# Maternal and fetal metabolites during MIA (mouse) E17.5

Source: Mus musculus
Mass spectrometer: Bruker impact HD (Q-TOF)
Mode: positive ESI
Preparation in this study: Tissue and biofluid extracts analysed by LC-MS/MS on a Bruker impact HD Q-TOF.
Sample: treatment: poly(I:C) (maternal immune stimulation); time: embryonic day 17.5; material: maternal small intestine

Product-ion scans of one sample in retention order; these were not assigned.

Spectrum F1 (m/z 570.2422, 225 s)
140.1481 (3), 167.0221 (7), 171.1196 (4), 181.9860 (3), 185.9942 (3), 229.9212 (3), 276.9752 (3), 296.8481 (3), 320.9261 (3), 374.1095 (3), 396.1172 (3), 404.1412 (3), 409.0192 (3), 425.1874 (2), 500.2473 (6), 502.1676 (3), 506.2256 (9), 516.2057 (4), 518.2596 (3), 524.2396 (7), 526.5160 (8), 527.0009 (3), 534.2277 (11), 536.2177 (3), 536.2714 (6), 547.0358 (5), 552.2366 (12), 553.0569 (4), 553.2377 (7), 554.2816 (6), 555.2816 (4), 560.7576 (3), 567.6256 (3), 568.2075 (4), 568.2908 (4), 570.2422 (100)

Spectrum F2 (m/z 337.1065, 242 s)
93.0707 (8), 117.0728 (15), 120.0874 (9), 126.0213 (8), 153.0167 (9), 171.1173 (6), 178.9517 (7), 226.9983 (9), 228.9684 (9), 245.1126 (11), 259.0039 (10), 259.1622 (13), 305.0016 (10), 317.2078 (6), 328.0209 (8), 329.1899 (11), 337.1029 (100)

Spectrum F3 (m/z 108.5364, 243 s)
84.5048 (14), 87.0062 (9), 89.5006 (11), 95.8106 (4), 96.0087 (27), 97.5088 (13), 98.5105 (100)

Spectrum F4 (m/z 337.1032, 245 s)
114.0217 (4), 211.0184 (6), 243.9548 (13), 259.0152 (9), 261.0325 (4), 269.0910 (10), 287.0586 (11), 289.1915 (9), 305.1342 (6), 313.2073 (4), 335.2148 (8), 337.1069 (100)

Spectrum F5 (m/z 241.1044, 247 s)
98.9875 (7), 106.0256 (6), 130.0460 (4), 147.0359 (9), 151.0030 (8), 157.0006 (9), 173.0782 (6), 186.9858 (6), 191.0204 (6), 191.1003 (9), 194.0724 (8), 195.1282 (7), 204.0272 (11), 206.0015 (3), 213.0130 (6), 218.9193 (6), 220.9778 (8), 223.0257 (7), 223.1296 (9), 223.1594 (7), 231.1743 (15), 239.0404 (7), 241.1052 (100)

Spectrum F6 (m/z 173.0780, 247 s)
102.9782 (10), 126.9145 (7), 131.9491 (8), 132.0029 (14), 144.0001 (15), 149.9615 (9), 150.0164 (29), 173.0791 (100)

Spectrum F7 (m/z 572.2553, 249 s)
133.1002 (11), 206.0571 (12), 254.1997 (8), 259.8698 (15), 280.0006 (10), 337.2593 (14), 338.2625 (13), 402.0497 (9), 435.7063 (9), 462.2806 (21), 479.2719 (8), 484.1378 (10), 488.1523 (9), 498.1780 (10), 498.2804 (12), 500.1656 (9), 514.1793 (10), 515.1484 (8), 515.1947 (20), 515.4445 (11), 516.1881 (87), 517.1812 (40), 518.1967 (19), 522.1942 (8), 534.1935 (56), 536.2253 (14), 537.2451 (11), 552.2008 (20), 554.1948 (12), 554.2496 (74), 554.7655 (12), 564.2546 (9), 565.2199 (9), 569.2330 (11), 570.2168 (100), 572.2531 (58)

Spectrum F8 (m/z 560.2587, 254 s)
187.1072 (5), 213.1206 (3), 225.1594 (2), 269.1213 (3), 294.1431 (2), 337.2534 (9), 338.2580 (3), 351.1262 (3), 355.0503 (3), 380.1137 (3), 424.4920 (2), 454.4898 (4), 461.2084 (3), 462.2596 (4), 467.9274 (3), 490.5920 (3), 500.1848 (3), 500.2298 (2), 501.2286 (2), 506.2344 (5), 518.9910 (2), 520.1840 (3), 521.1989 (3), 524.2464 (19), 525.2473 (7), 529.0106 (3), 530.2511 (3), 541.2355 (2), 541.2900 (3), 542.2582 (7), 548.7631 (3), 554.2505 (9), 557.2573 (13), 557.7556 (3), 558.2378 (13), 560.2626 (100)

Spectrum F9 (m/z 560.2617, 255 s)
104.1065 (2), 110.0539 (2), 133.0997 (2), 223.9886 (2), 240.1816 (2), 262.9255 (3), 300.2041 (3), 304.0869 (3), 305.1038 (2), 308.1408 (2), 337.2513 (6), 343.0980 (2), 365.1698 (3), 387.4751 (5), 420.0850 (2), 429.2411 (2), 442.1932 (2), 453.9309 (2), 480.9291 (3), 487.4887 (3), 495.0884 (2), 500.2277 (3), 505.2056 (3), 506.2141 (2), 510.0073 (2), 518.2206 (4), 524.2424 (14), 530.2527 (2), 538.2402 (2), 542.2580 (5), 543.1970 (2), 543.2516 (2), 555.2576 (3), 557.2542 (9), 558.2432 (11), 560.2632 (100)

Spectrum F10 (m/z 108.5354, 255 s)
98.4637 (8), 98.5127 (100), 98.9526 (5), 100.6451 (10), 105.0152 (7)

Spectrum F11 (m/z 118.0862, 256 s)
117.0540 (2), 117.9542 (3), 118.0862 (100), 118.1222 (15)

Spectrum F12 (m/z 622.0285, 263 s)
130.0649 (2), 131.9575 (2), 167.9376 (2), 179.0473 (1), 194.1193 (1), 211.1360 (3), 212.9238 (2), 215.1692 (1), 245.9455 (2), 247.9358 (2), 270.9261 (2), 291.9405 (2), 293.2109 (3), 308.0909 (5), 309.0920 (2), 309.9609 (3), 310.9091 (2), 331.9560 (2), 334.9514 (2), 336.9475 (2), 338.0711 (2), 349.9666 (2), 369.9608 (2), 393.9728 (3), 443.1505 (2), 454.7295 (2), 476.0138 (2), 477.9938 (2), 514.3499 (2), 516.1188 (2), 540.0081 (10), 556.2708 (2), 557.2704 (3), 617.7613 (2), 620.2590 (2), 622.0278 (100)

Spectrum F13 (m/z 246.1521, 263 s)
102.0944 (36), 118.9657 (25), 119.0005 (22), 125.0611 (49), 141.1505 (42), 142.1606 (100), 153.1267 (36), 168.9845 (35), 188.9210 (36), 192.9990 (62), 198.9841 (55), 200.1471 (69), 207.0215 (33), 219.0189 (58), 226.2196 (31), 229.1284 (96), 230.1334 (47), 232.9979 (55)

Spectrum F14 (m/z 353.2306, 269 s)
85.0385 (5), 113.0575 (8), 129.1037 (5), 187.1495 (7), 189.0721 (8), 196.0206 (6), 198.9898 (7), 210.9994 (7), 216.8383 (7), 236.9761 (8), 241.1992 (8), 249.0506 (7), 250.9404 (8), 265.1732 (9), 274.1416 (5), 277.0023 (11), 278.9486 (7), 278.9925 (8), 279.7731 (5), 304.9915 (10), 319.9612 (7), 326.0395 (11), 331.8990 (14), 332.2288 (5), 338.2576 (14), 351.1666 (5), 351.2073 (20), 353.2307 (100)

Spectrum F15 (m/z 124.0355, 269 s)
96.0472 (100), 113.9667 (94), 116.9503 (91)

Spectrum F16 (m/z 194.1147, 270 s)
102.9737 (12), 105.0353 (13), 107.0863 (7), 123.0655 (6), 135.0455 (24), 147.0044 (13), 165.0108 (7), 170.0167 (8), 182.9491 (9), 185.0985 (16), 194.1164 (100)

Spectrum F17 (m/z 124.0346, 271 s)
80.0455 (56), 84.9577 (75), 109.0333 (100)

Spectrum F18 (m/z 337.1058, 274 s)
75.0431 (4), 163.1153 (5), 175.1166 (8), 179.0241 (7), 188.9698 (4), 190.9818 (5), 199.9521 (4), 210.0767 (6), 211.1166 (4), 216.1176 (5), 223.8588 (4), 228.9899 (8), 232.8493 (4), 245.9955 (5), 254.0530 (6), 262.8823 (4), 263.2576 (5), 264.1294 (5), 268.9564 (4), 275.0475 (5), 285.6929 (5), 287.1490 (5), 287.9977 (4), 290.2659 (5), 294.9202 (4), 299.1166 (5), 299.1962 (7), 301.2149 (4), 303.2260 (6), 315.0271 (4), 319.2785 (4), 321.2426 (6), 327.2079 (9), 331.2150 (5), 335.2219 (15), 337.1027 (100)

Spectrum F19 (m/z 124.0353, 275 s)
80.0508 (100)

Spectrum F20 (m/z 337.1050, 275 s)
83.0603 (8), 95.0848 (5), 113.0177 (6), 122.0743 (9), 127.0699 (4), 136.0866 (6), 137.0449 (5), 143.1071 (8), 179.1749 (5), 181.1228 (8), 215.0605 (5), 218.1469 (10), 219.0561 (9), 222.9518 (6), 229.1414 (7), 247.9951 (7), 255.0505 (4), 255.0978 (4), 263.2444 (5), 266.0771 (5), 278.1039 (6), 282.1022 (9), 292.9148 (6), 293.0900 (8), 295.3656 (8), 296.9791 (6), 297.9158 (5), 303.1554 (4), 307.0738 (3), 308.9110 (7), 313.1840 (6), 319.1736 (8), 333.9755 (3), 335.2007 (4), 335.2174 (7), 337.1061 (100)

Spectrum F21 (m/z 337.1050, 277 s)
131.0034 (5), 140.0673 (5), 143.0147 (5), 146.9506 (6), 148.0068 (10), 165.0193 (6), 165.1308 (5), 175.0141 (7), 177.1227 (4), 184.1300 (8), 184.9441 (5), 185.0956 (4), 186.9306 (5), 192.0052 (8), 203.0720 (5), 207.0091 (9), 211.0051 (8), 229.0262 (8), 247.0846 (9), 248.9846 (6), 250.9489 (6), 263.2529 (5), 266.0718 (5), 279.0826 (7), 288.1786 (9), 290.2243 (9), 291.1662 (9), 298.1696 (7), 301.2208 (5), 316.8387 (7), 321.3329 (7), 331.2136 (5), 332.2195 (5), 335.1321 (4), 335.2197 (7), 337.1012 (100)

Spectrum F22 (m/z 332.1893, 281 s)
93.0691 (9), 109.0703 (4), 111.1231 (4), 112.1173 (7), 124.0834 (4), 132.0125 (11), 132.9967 (7), 135.0741 (9), 137.0938 (5), 142.0753 (4), 149.0112 (4), 149.0612 (6), 149.0889 (4), 151.0556 (5), 154.1212 (10), 162.1722 (4), 163.1114 (4), 169.0649 (4), 171.0851 (4), 188.1359 (4), 190.9931 (5), 208.0566 (4), 212.1102 (22), 228.2009 (6), 230.1184 (18), 231.1206 (14), 249.9934 (5), 258.1207 (4), 258.9656 (6), 259.9971 (4), 261.9520 (6), 286.1858 (7), 298.2001 (4), 303.1045 (4), 329.0877 (4), 332.1907 (100)

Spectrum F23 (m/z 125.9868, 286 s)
84.9591 (100), 94.0506 (5), 97.0173 (14), 100.9911 (12), 102.9715 (30), 115.0273 (19), 123.9514 (11)

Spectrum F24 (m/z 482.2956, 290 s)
109.0644 (5), 117.0896 (9), 121.1071 (8), 122.0301 (5), 126.0218 (15), 129.0716 (5), 130.0679 (8), 135.1186 (11), 145.0997 (5), 147.1156 (5), 159.1200 (4), 161.1196 (6), 173.1317 (5), 175.1263 (8), 175.1498 (13), 177.1245 (5), 199.1491 (7), 201.1659 (5), 207.8602 (5), 215.1814 (7), 225.1544 (4), 271.0999 (4), 271.2032 (5), 286.1139 (5), 316.1537 (12), 328.1605 (4), 339.2651 (13), 340.2701 (5), 403.9769 (6), 407.2897 (4), 411.4642 (7), 424.7453 (5), 435.2225 (4), 464.2833 (100), 465.2765 (13), 482.2999 (6)

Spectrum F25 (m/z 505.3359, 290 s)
147.1149 (4), 198.9537 (4), 201.2589 (6), 203.1731 (4), 210.0631 (8), 214.0133 (4), 219.0507 (4), 233.1730 (4), 269.9748 (4), 278.0088 (5), 290.0497 (5), 311.0058 (3), 339.2206 (6), 341.9946 (4), 346.9584 (4), 349.2245 (4), 350.2797 (4), 353.1472 (5), 366.1241 (4), 372.8801 (5), 397.0175 (4), 402.9037 (4), 409.0354 (3), 411.9541 (5), 421.2229 (3), 422.8737 (4), 426.2679 (4), 428.9767 (3), 440.0103 (5), 450.4881 (5), 470.0875 (6), 485.3582 (4), 493.5822 (4), 503.0658 (4), 503.4630 (7), 505.3363 (100)

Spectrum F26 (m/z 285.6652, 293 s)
81.0694 (9), 114.0902 (12), 128.0631 (14), 146.1079 (7), 157.0938 (8), 159.1178 (7), 162.0677 (10), 183.0877 (10), 189.1221 (14), 189.9737 (12), 198.0961 (12), 209.0813 (7), 215.1183 (35), 218.0949 (9), 224.0826 (13), 224.1245 (100), 225.1301 (10), 230.9941 (10), 233.1254 (56), 239.0991 (9), 240.0499 (7), 241.2439 (11), 246.1700 (9), 250.1362 (12), 251.1442 (12), 253.0702 (8), 255.1731 (7), 259.1303 (8), 260.1469 (8), 263.0009 (10), 263.0782 (10), 263.1489 (18), 271.9543 (7), 272.1531 (35), 274.1538 (9), 283.0657 (10)

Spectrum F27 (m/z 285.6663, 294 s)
93.0714 (14), 105.0693 (14), 135.1097 (13), 168.9618 (13), 171.1223 (9), 177.0214 (13), 188.1115 (13), 193.1056 (11), 196.0897 (35), 205.0990 (20), 205.1218 (14), 206.1189 (17), 209.1308 (11), 212.1127 (18), 213.0802 (9), 215.1198 (27), 218.0769 (10), 224.1239 (100), 226.1046 (21), 227.1808 (9), 229.1617 (13), 233.1290 (43), 242.1340 (13), 244.9915 (17), 245.1358 (21), 251.0948 (9), 254.1424 (13), 257.0720 (9), 262.1353 (19), 263.1493 (15), 269.2621 (12), 272.1528 (22), 274.1600 (11), 283.1163 (12)

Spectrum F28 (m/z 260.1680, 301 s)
95.0858 (10), 119.0849 (10), 130.9994 (7), 137.1312 (6), 148.9744 (7), 149.0109 (15), 155.1691 (6), 166.9811 (7), 167.0271 (20), 174.9764 (11), 180.1712 (7), 184.9883 (20), 199.0818 (11), 205.0457 (8), 208.9700 (11), 214.1587 (9), 223.0460 (38), 228.9856 (4), 239.0499 (11), 241.0615 (13), 242.9434 (9), 243.1384 (13), 243.9224 (4), 244.1415 (9), 247.0465 (5), 256.1729 (10), 258.2884 (11), 260.1668 (100)

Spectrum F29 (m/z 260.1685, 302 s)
104.9990 (6), 130.9981 (13), 149.0107 (13), 166.9738 (10), 183.0505 (7), 184.9846 (11), 202.9972 (6), 213.9778 (8), 214.1562 (5), 223.0517 (4), 231.9845 (6), 235.1781 (6), 237.1149 (3), 242.8494 (5), 243.2018 (6), 244.0764 (6), 245.1431 (6), 258.2827 (6), 260.1695 (100)

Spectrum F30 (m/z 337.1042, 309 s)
131.8939 (7), 157.0687 (10), 160.0724 (5), 169.0177 (6), 217.1716 (8), 239.1493 (6), 250.9768 (8), 252.2362 (3), 253.1144 (7), 262.9131 (10), 265.1324 (5), 283.1145 (5), 289.8749 (5), 303.2363 (6), 313.2078 (5), 315.9932 (4), 318.2499 (5), 319.0844 (8), 319.2732 (7), 319.3129 (5), 332.1996 (3), 332.6775 (9), 335.2241 (18), 337.1024 (100)

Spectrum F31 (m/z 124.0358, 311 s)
84.9591 (21), 90.9464 (54), 96.0462 (56), 99.9469 (53), 113.0197 (56), 120.9824 (100)

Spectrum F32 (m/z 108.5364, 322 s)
76.9985 (46), 86.0051 (59), 96.0098 (100), 107.0196 (57)

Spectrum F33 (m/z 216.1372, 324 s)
100.9897 (3), 144.0819 (7), 160.1172 (8), 170.0376 (7), 172.0707 (8), 174.1357 (5), 187.0997 (6), 188.0938 (6), 192.0288 (5), 193.0231 (9), 197.1370 (5), 198.1239 (6), 198.1822 (4), 207.1219 (9), 216.1361 (100)

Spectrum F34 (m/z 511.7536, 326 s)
85.0288 (5), 95.0456 (3), 103.0381 (5), 110.1052 (3), 121.1036 (4), 143.0521 (3), 147.1196 (4), 158.9969 (4), 207.0320 (6), 214.0093 (3), 219.0198 (6), 231.2154 (3), 235.0366 (3), 245.0377 (4), 256.9865 (3), 261.0280 (9), 279.0404 (5), 280.0724 (4), 293.0159 (9), 335.0215 (5), 342.9063 (3), 347.0678 (6), 397.0223 (4), 425.1057 (6), 481.0848 (11), 491.2493 (13), 491.7396 (6), 492.2515 (5), 499.5611 (4), 500.2465 (100), 500.7510 (36), 501.2342 (9), 501.2645 (7), 501.7535 (4), 502.2532 (3), 502.7687 (4)

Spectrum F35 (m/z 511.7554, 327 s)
85.0293 (4), 119.0791 (3), 123.0811 (3), 133.1016 (4), 147.1149 (3), 149.1310 (3), 167.0005 (4), 184.0686 (4), 189.0045 (4), 189.1551 (3), 197.1296 (3), 201.0091 (4), 204.1826 (3), 219.0205 (9), 219.1856 (3), 237.0321 (3), 261.0259 (6), 275.0116 (3), 279.0338 (8), 293.0147 (3), 323.1947 (4), 383.1555 (4), 421.0304 (3), 426.1131 (6), 451.2209 (3), 481.0503 (5), 481.0875 (23), 482.0727 (5), 483.0920 (3), 491.2455 (3), 491.4897 (3), 497.2320 (3), 500.2461 (100), 500.7470 (44), 501.2527 (11), 501.7530 (5)

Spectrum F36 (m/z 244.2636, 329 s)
85.1019 (23), 93.0206 (9), 167.0204 (12), 180.9563 (11), 187.0580 (13), 187.9656 (15), 189.0533 (10), 217.0230 (6), 244.2599 (100)

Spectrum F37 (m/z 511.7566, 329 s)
85.0263 (16), 131.0038 (8), 136.0038 (12), 158.9985 (8), 161.1353 (8), 184.0761 (17), 209.8890 (11), 219.0245 (14), 253.0278 (8), 261.0404 (15), 269.0831 (8), 272.9682 (9), 275.0162 (12), 278.9929 (11), 308.9221 (10), 311.7817 (10), 347.9686 (11), 350.8328 (11), 369.0507 (11), 381.3153 (13), 387.0795 (9), 394.0083 (17), 395.0361 (13), 395.3395 (9), 399.9078 (8), 401.9388 (11), 427.2212 (10), 438.4401 (9), 481.0795 (12), 483.1476 (8), 486.1581 (9), 500.1950 (8), 500.2481 (100), 500.7469 (35), 501.2536 (11), 502.2555 (10)

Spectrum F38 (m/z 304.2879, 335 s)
85.0996 (11), 88.0777 (12), 107.0702 (15), 120.0615 (10), 123.1105 (9), 150.9993 (11), 167.1418 (13), 176.9365 (9), 192.9861 (13), 194.9493 (11), 201.0090 (16), 203.0082 (17), 240.0066 (15), 255.9991 (13), 256.2498 (25), 257.1620 (8), 257.2293 (11), 257.2600 (12), 260.0059 (12), 261.0933 (6), 261.7052 (17), 280.9553 (13), 281.8052 (14), 287.1679 (7), 304.2863 (100)

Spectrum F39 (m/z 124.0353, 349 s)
84.9601 (100)

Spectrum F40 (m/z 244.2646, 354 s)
95.0153 (5), 115.0806 (9), 170.1277 (8), 173.0110 (6), 206.0870 (6), 207.1746 (4), 209.1862 (11), 209.8470 (10), 213.1028 (11), 214.0165 (8), 225.2219 (4), 226.2581 (26), 227.1990 (7), 244.2661 (100)
